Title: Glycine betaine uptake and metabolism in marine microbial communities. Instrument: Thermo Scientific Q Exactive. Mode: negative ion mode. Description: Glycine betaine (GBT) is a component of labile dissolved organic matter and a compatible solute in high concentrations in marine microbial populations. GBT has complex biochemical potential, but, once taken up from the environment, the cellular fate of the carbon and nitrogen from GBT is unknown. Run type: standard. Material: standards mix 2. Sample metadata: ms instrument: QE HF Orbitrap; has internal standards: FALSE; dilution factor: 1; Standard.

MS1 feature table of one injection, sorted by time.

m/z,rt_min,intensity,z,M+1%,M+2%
94.029,0.08,9.4e5,-,-,-
72.992,0.08,9.4e5,-,-,-
140.046,0.08,9.0e5,-,-,-
84.019,0.08,8.8e5,-,-,-
138.030,0.08,8.7e5,-,-,-
73.028,0.08,8.4e5,-,-,-
114.019,0.08,7.3e5,-,-,-
155.035,0.08,7.2e5,-,-,-
100.003,0.08,6.7e5,-,-,-
143.035,0.08,6.4e5,-,-,-
74.024,0.08,6.1e5,-,-,-
87.008,0.08,5.8e5,-,-,-
183.067,0.08,5.8e5,-,-,-
185.083,0.08,5.6e5,-,-,-
169.051,0.08,5.5e5,-,-,-
88.003,0.08,4.7e5,-,-,-
164.082,0.08,4.3e5,-,-,-
115.003,0.08,4.1e5,-,-,-
73.016,0.08,4.0e5,-,-,-
112.039,0.08,3.9e5,-,-,-
71.013,0.08,3.7e5,-,-,-
63.991,0.08,3.2e5,-,-,-
128.034,0.08,3.0e5,-,-,-
112.014,0.08,2.8e5,-,-,-
87.019,0.08,2.7e5,-,-,-
141.019,0.08,2.5e5,-,-,-
112.003,0.08,2.0e5,-,-,-
187.098,0.08,1.7e5,-,-,-
88.039,0.12,9.8e5,-,-,-
96.969,0.12,2.2e5,-,-,-
137.891,0.12,1.4e5,-,-,-
118.917,0.12,1.4e5,-,-,-
60.982,0.13,7.4e5,-,-,-
164.035,0.13,1.3e5,-,-,-
61.017,0.15,8.6e5,-,-,-
114.935,0.15,7.0e5,-,-,-
184.007,0.15,3.6e5,-,-,-
154.086,0.15,1.5e5,-,-,-
60.869,0.16,2.3e5,-,-,-
65.997,0.18,8.2e5,-,-,-
108.019,0.18,7.2e5,-,-,-
99.019,0.18,7.1e5,-,-,-
69.008,0.18,5.8e5,-,-,-
112.998,0.18,4.1e5,-,-,-
89.023,0.18,1.3e5,-,-,-
111.055,0.20,8.7e5,-,-,-
95.024,0.20,6.8e5,-,-,-
210.059,0.20,6.5e5,-,-,-
67.029,0.20,5.4e5,-,-,-
123.067,0.20,4.8e5,-,-,-
227.995,0.20,2.2e5,-,-,-
127.050,0.20,1.9e5,-,-,-
84.044,0.20,1.9e5,-,-,-
239.140,0.20,1.1e5,-,-,-
117.018,0.21,5.7e5,-,-,-
195.905,0.21,1.5e5,-,-,-
336.327,0.21,1.5e5,-,-,-
128.009,0.21,1.2e5,-,-,-
72.008,0.23,4.5e5,-,-,-
239.105,0.23,2.1e5,-,-,-
227.991,0.26,1.9e5,-,-,-
115.039,0.26,1.4e5,-,-,-
60.870,0.28,5.4e5,-,-,-
138.909,0.28,1.8e5,-,-,-
60.978,0.29,2.2e5,-,-,-
256.847,0.29,1.4e5,-,-,-
227.201,0.31,1.8e5,-,-,-
283.637,0.32,1.2e5,-,-,-
213.089,0.34,2.5e5,-,-,-
227.985,0.34,1.8e5,-,-,-
136.051,0.36,9.6e5,-,-,-
118.040,0.36,9.6e5,-,-,-
130.040,0.36,9.3e5,-,-,-
131.035,0.36,9.0e5,-,-,-
148.051,0.36,8.6e5,-,-,-
163.062,0.36,8.5e5,-,-,-
147.067,0.36,8.0e5,-,-,-
157.051,0.36,7.8e5,-,-,-
123.055,0.36,7.6e5,-,-,-
171.067,0.36,7.4e5,-,-,-
159.067,0.36,7.4e5,-,-,-
124.051,0.36,6.8e5,-,-,-
110.035,0.36,6.8e5,-,-,-
111.055,0.36,6.6e5,-,-,-
173.083,0.36,5.3e5,-,-,-
108.019,0.36,5.1e5,-,-,-
67.029,0.36,4.7e5,-,-,-
123.067,0.36,4.2e5,-,-,-
100.039,0.36,3.7e5,-,-,-
161.046,0.36,2.9e5,-,-,-
184.062,0.36,2.7e5,-,-,-
158.046,0.36,2.4e5,-,-,-
160.062,0.36,2.3e5,-,-,-
135.055,0.36,2.1e5,-,-,-
146.035,0.36,1.9e5,-,-,-
135.030,0.36,1.9e5,-,-,-
94.029,0.36,1.8e5,-,-,-
128.009,0.36,1.5e5,-,-,-
158.072,0.36,1.4e5,-,-,-
118.932,0.36,1.1e5,-,-,-
178.902,0.39,1.8e5,-,-,-
228.089,0.39,1.2e5,-,-,-
243.100,0.39,1.1e5,-,-,-
60.975,0.40,1.5e5,-,-,-
107.024,0.42,4.4e5,-,-,-
188.093,0.42,2.6e5,-,-,-
201.078,0.42,2.4e5,-,-,-
133.040,0.42,2.3e5,-,-,-
237.089,0.42,1.7e5,-,-,-
142.040,0.42,1.7e5,-,-,-
199.073,0.42,1.0e5,-,-,-
227.105,0.42,1.0e5,-,-,-
61.004,0.44,2.5e5,-,-,-
173.046,0.44,1.9e5,-,-,-
60.870,0.45,6.1e5,-,-,-
61.027,0.45,2.6e5,-,-,-
89.013,0.45,1.9e5,-,-,-
158.007,0.47,4.6e5,-,-,-
91.021,0.47,3.7e5,-,-,-
227.979,0.47,1.8e5,-,-,-
283.629,0.47,8.1e4,-,-,-
194.905,0.48,9.8e5,-,-,-
281.249,0.48,1.4e5,-,-,-
115.039,0.48,1.0e5,-,-,-
167.057,0.48,8.6e4,-,-,-
61.036,0.52,2.3e5,-,-,-
87.019,0.53,1.1e5,-,-,-
227.974,0.56,2.1e5,-,-,-
82.029,0.58,9.8e5,-,-,-
136.051,0.58,8.9e5,-,-,-
121.051,0.58,7.9e5,-,-,-
134.035,0.58,7.5e5,-,-,-
157.051,0.58,7.4e5,-,-,-
163.062,0.58,7.1e5,-,-,-
150.066,0.58,5.5e5,-,-,-
138.066,0.58,4.8e5,-,-,-
173.082,0.58,4.3e5,-,-,-
84.008,0.58,2.7e5,-,-,-
89.023,0.58,1.2e5,-,-,-
239.113,0.58,9.0e4,-,-,-
162.959,0.59,1.5e5,-,-,-
128.009,0.59,1.2e5,-,-,-
244.875,0.59,9.3e4,-,-,-
82.960,0.64,1.1e5,-,-,-
195.905,0.66,1.4e5,-,-,-
336.327,0.66,1.3e5,-,-,-
188.939,0.69,1.1e5,-,-,-
61.004,0.71,5.3e5,-,-,-
60.980,0.71,5.0e5,-,-,-
99.019,0.72,3.2e5,-,-,-
76.987,0.72,2.9e5,-,-,-
227.970,0.72,2.2e5,-,-,-
74.023,0.72,2.1e5,-,-,-
112.039,0.72,1.1e5,-,-,-
134.035,0.74,7.4e5,-,-,-
123.055,0.74,6.4e5,-,-,-
162.066,0.74,4.6e5,-,-,-
225.089,0.74,3.5e5,-,-,-
60.956,0.74,3.4e5,-,-,-
213.089,0.74,3.3e5,-,-,-
174.078,0.74,3.0e5,-,-,-
119.060,0.74,2.9e5,-,-,-
202.073,0.74,2.8e5,-,-,-
61.007,0.74,2.0e5,-,-,-
158.046,0.74,2.0e5,-,-,-
92.049,0.74,1.6e5,-,-,-
130.040,0.75,9.0e5,-,-,-
133.051,0.75,9.0e5,-,-,-
131.035,0.75,8.4e5,-,-,-
163.062,0.75,7.7e5,-,-,-
136.051,0.75,7.6e5,-,-,-
157.051,0.75,7.6e5,-,-,-
159.067,0.75,7.5e5,-,-,-
186.078,0.75,7.2e5,-,-,-
148.051,0.75,6.7e5,-,-,-
118.040,0.75,6.4e5,-,-,-
147.067,0.75,6.3e5,-,-,-
150.066,0.75,5.9e5,-,-,-
177.078,0.75,5.8e5,-,-,-
66.009,0.75,5.2e5,-,-,-
175.062,0.75,5.1e5,-,-,-
110.035,0.75,4.8e5,-,-,-
172.062,0.75,4.6e5,-,-,-
198.078,0.75,4.6e5,-,-,-
90.009,0.75,4.6e5,-,-,-
124.051,0.75,3.8e5,-,-,-
144.056,0.75,3.6e5,-,-,-
200.094,0.75,3.2e5,-,-,-
187.062,0.75,2.9e5,-,-,-
191.093,0.75,2.3e5,-,-,-
161.046,0.75,2.2e5,-,-,-
173.046,0.75,2.1e5,-,-,-
211.073,0.75,1.5e5,-,-,-
94.029,0.75,1.4e5,-,-,-
146.024,0.77,9.1e4,-,-,-
87.019,0.78,1.2e5,-,-,-
115.003,0.80,1.1e5,-,-,-
178.902,0.80,9.4e4,-,-,-
227.965,0.82,2.0e5,-,-,-
157.051,0.83,9.7e5,-,-,-
159.067,0.83,9.7e5,-,-,-
111.055,0.83,9.6e5,-,-,-
122.035,0.83,8.4e5,-,-,-
138.066,0.83,8.3e5,-,-,-
124.051,0.83,7.6e5,-,-,-
95.024,0.83,7.4e5,-,-,-
162.066,0.83,6.5e5,-,-,-
96.056,0.83,6.2e5,-,-,-
65.997,0.83,6.1e5,-,-,-
67.029,0.83,5.6e5,-,-,-
162.078,0.83,5.5e5,-,-,-
173.082,0.83,5.5e5,-,-,-
108.056,0.83,5.4e5,-,-,-
189.078,0.83,4.9e5,-,-,-
93.008,0.83,4.4e5,-,-,-
104.024,0.83,4.1e5,-,-,-
97.040,0.83,4.1e5,-,-,-
121.040,0.83,3.7e5,-,-,-
84.019,0.83,3.7e5,-,-,-
111.019,0.83,3.4e5,-,-,-
135.055,0.83,3.0e5,-,-,-
146.035,0.83,3.0e5,-,-,-
125.035,0.83,2.4e5,-,-,-
204.089,0.83,2.2e5,-,-,-
113.035,0.83,1.9e5,-,-,-
137.035,0.83,1.9e5,-,-,-
167.057,0.83,1.4e5,-,-,-
216.089,0.85,2.7e5,-,-,-
118.040,0.86,9.7e5,-,-,-
146.071,0.86,4.0e5,-,-,-
196.062,0.86,1.4e5,-,-,-
60.974,0.88,1.3e5,-,-,-
61.017,0.89,7.1e5,-,-,-
61.016,0.91,9.1e5,-,-,-
68.013,0.96,8.0e5,-,-,-
60.978,0.96,1.8e5,-,-,-
115.039,0.96,1.1e5,-,-,-
60.957,0.97,2.1e5,-,-,-
227.960,0.99,2.0e5,-,-,-
82.029,1.00,6.8e5,-,-,-
134.071,1.00,2.7e5,-,-,-
214.079,1.02,2.2e5,-,-,-
157.015,1.03,6.0e5,-,-,-
111.055,1.07,6.1e5,-,-,-
188.939,1.08,1.6e5,-,-,-
157.011,1.08,1.2e5,-,-,-
147.067,1.10,6.3e5,-,-,-
61.037,1.10,1.1e5,-,-,-
100.003,1.11,1.1e5,-,-,-
311.169,1.13,1.7e5,-,-,-
61.005,1.14,2.5e5,-,-,-
227.956,1.14,2.0e5,-,-,-
239.113,1.14,1.1e5,-,-,-
159.067,1.16,9.1e5,-,-,-
157.051,1.16,8.5e5,-,-,-
144.056,1.16,4.9e5,-,-,-
216.089,1.16,2.8e5,-,-,-
187.062,1.16,2.7e5,-,-,-
183.067,1.16,2.4e5,-,-,-
188.093,1.16,2.3e5,-,-,-
156.056,1.16,2.3e5,-,-,-
174.078,1.16,2.2e5,-,-,-
239.106,1.16,2.2e5,-,-,-
185.083,1.16,2.0e5,-,-,-
196.062,1.16,1.9e5,-,-,-
119.024,1.16,1.6e5,-,-,-
203.093,1.16,1.4e5,-,-,-
134.059,1.16,1.3e5,-,-,-
201.089,1.16,1.2e5,-,-,-
325.185,1.16,1.2e5,-,-,-
61.010,1.17,1.7e5,-,-,-
102.055,1.19,1.5e5,-,-,-
61.010,1.19,1.4e5,-,-,-
96.976,1.19,1.3e5,-,-,-
118.040,1.21,7.6e5,-,-,-
150.066,1.21,7.2e5,-,-,-
123.055,1.21,5.6e5,-,-,-
90.009,1.21,5.5e5,-,-,-
68.013,1.21,5.5e5,-,-,-
116.024,1.21,3.2e5,-,-,-
97.040,1.21,2.4e5,-,-,-
227.952,1.21,2.2e5,-,-,-
146.035,1.21,2.1e5,-,-,-
135.055,1.21,2.0e5,-,-,-
161.046,1.21,1.7e5,-,-,-
123.019,1.21,1.4e5,-,-,-
176.082,1.21,1.3e5,-,-,-
113.035,1.21,1.3e5,-,-,-
87.008,1.21,1.3e5,-,-,-
178.902,1.22,9.0e4,-,-,-
162.959,1.24,1.6e5,-,-,-
122.966,1.24,1.1e5,-,-,-
60.870,1.25,6.9e5,-,-,-
138.910,1.25,1.3e5,-,-,-
141.000,1.25,1.3e5,-,-,-
146.965,1.30,1.1e5,-,-,-
81.045,1.32,4.6e5,-,-,-
560.876,1.33,1.9e5,-,-,-
128.034,1.33,1.5e5,-,-,-
125.035,1.33,1.4e5,-,-,-
144.056,1.36,3.2e5,-,-,-
227.948,1.36,2.1e5,-,-,-
60.980,1.41,3.1e5,-,-,-
89.023,1.41,1.2e5,-,-,-
213.073,1.43,1.5e5,-,-,-
238.128,1.43,1.1e5,-,-,-
188.939,1.44,1.1e5,-,-,-
167.057,1.47,1.1e5,-,-,-
138.019,1.49,1.1e5,-,-,-
87.019,1.53,1.2e5,-,-,-
168.049,1.53,1.0e5,-,-,-
172.062,1.55,3.1e5,-,-,-
123.067,1.55,2.9e5,-,-,-
184.062,1.55,2.4e5,-,-,-
107.037,1.55,1.4e5,-,-,-
151.062,1.55,1.1e5,-,-,-
68.013,1.58,8.5e5,-,-,-
121.051,1.58,8.3e5,-,-,-
82.029,1.58,7.9e5,-,-,-
81.045,1.58,7.1e5,-,-,-
133.051,1.58,7.0e5,-,-,-
136.051,1.58,6.9e5,-,-,-
134.035,1.58,6.7e5,-,-,-
171.067,1.58,6.4e5,-,-,-
130.040,1.58,6.3e5,-,-,-
163.062,1.58,6.1e5,-,-,-
131.035,1.58,5.9e5,-,-,-
147.067,1.58,5.9e5,-,-,-
66.009,1.58,5.9e5,-,-,-
122.035,1.58,5.2e5,-,-,-
138.066,1.58,4.6e5,-,-,-
107.024,1.58,4.3e5,-,-,-
198.078,1.58,3.0e5,-,-,-
96.056,1.58,3.0e5,-,-,-
108.019,1.58,2.9e5,-,-,-
90.009,1.58,2.9e5,-,-,-
146.071,1.58,2.8e5,-,-,-
125.035,1.58,2.6e5,-,-,-
74.024,1.58,2.5e5,-,-,-
135.067,1.58,2.5e5,-,-,-
162.078,1.58,2.5e5,-,-,-
67.029,1.58,2.5e5,-,-,-
111.019,1.58,2.4e5,-,-,-
149.046,1.58,2.4e5,-,-,-
104.024,1.58,2.2e5,-,-,-
213.089,1.58,1.9e5,-,-,-
84.019,1.58,1.9e5,-,-,-
135.055,1.58,1.8e5,-,-,-
560.876,1.58,1.5e5,-,-,-
96.008,1.58,1.4e5,-,-,-
191.094,1.58,1.4e5,-,-,-
178.902,1.60,1.2e5,-,-,-
228.932,1.61,1.4e5,-,-,-
325.185,1.61,1.4e5,-,-,-
239.140,1.61,9.7e4,-,-,-
121.040,1.63,2.4e5,-,-,-
96.976,1.63,1.1e5,-,-,-
146.035,1.64,1.3e5,-,-,-
133.059,1.64,1.3e5,-,-,-
317.140,1.66,2.0e5,-,-,-
61.010,1.66,1.3e5,-,-,-
89.013,1.68,1.8e5,-,-,-
61.027,1.69,3.0e5,-,-,-
239.106,1.69,1.3e5,-,-,-
138.019,1.69,1.2e5,-,-,-
251.096,1.71,2.2e5,-,-,-
61.998,1.72,2.1e5,-,-,-
60.979,1.72,2.0e5,-,-,-
100.984,1.72,1.9e5,-,-,-
209.067,1.72,1.6e5,-,-,-
239.140,1.72,1.4e5,-,-,-
60.870,1.74,7.0e5,-,-,-
265.937,1.74,2.0e5,-,-,-
158.046,1.74,1.5e5,-,-,-
125.035,1.74,1.4e5,-,-,-
128.034,1.74,1.1e5,-,-,-
447.135,1.75,6.3e5,-,-,-
263.939,1.75,2.6e5,-,-,-
100.003,1.75,9.8e4,-,-,-
247.170,1.77,3.2e5,-,-,-
148.952,1.77,3.2e5,-,-,-
227.202,1.77,1.9e5,-,-,-
81.045,1.78,9.4e5,-,-,-
163.062,1.78,8.1e5,-,-,-
120.056,1.78,8.0e5,-,-,-
148.051,1.78,6.9e5,-,-,-
150.066,1.78,6.0e5,-,-,-
131.035,1.78,5.8e5,-,-,-
177.078,1.78,5.5e5,-,-,-
123.055,1.78,5.2e5,-,-,-
175.062,1.78,4.2e5,-,-,-
162.067,1.78,4.2e5,-,-,-
118.991,1.78,3.6e5,-,-,-
123.067,1.78,3.5e5,-,-,-
189.078,1.78,3.4e5,-,-,-
161.083,1.78,2.9e5,-,-,-
160.062,1.78,2.4e5,-,-,-
202.073,1.78,2.3e5,-,-,-
227.940,1.78,2.2e5,-,-,-
161.046,1.78,2.1e5,-,-,-
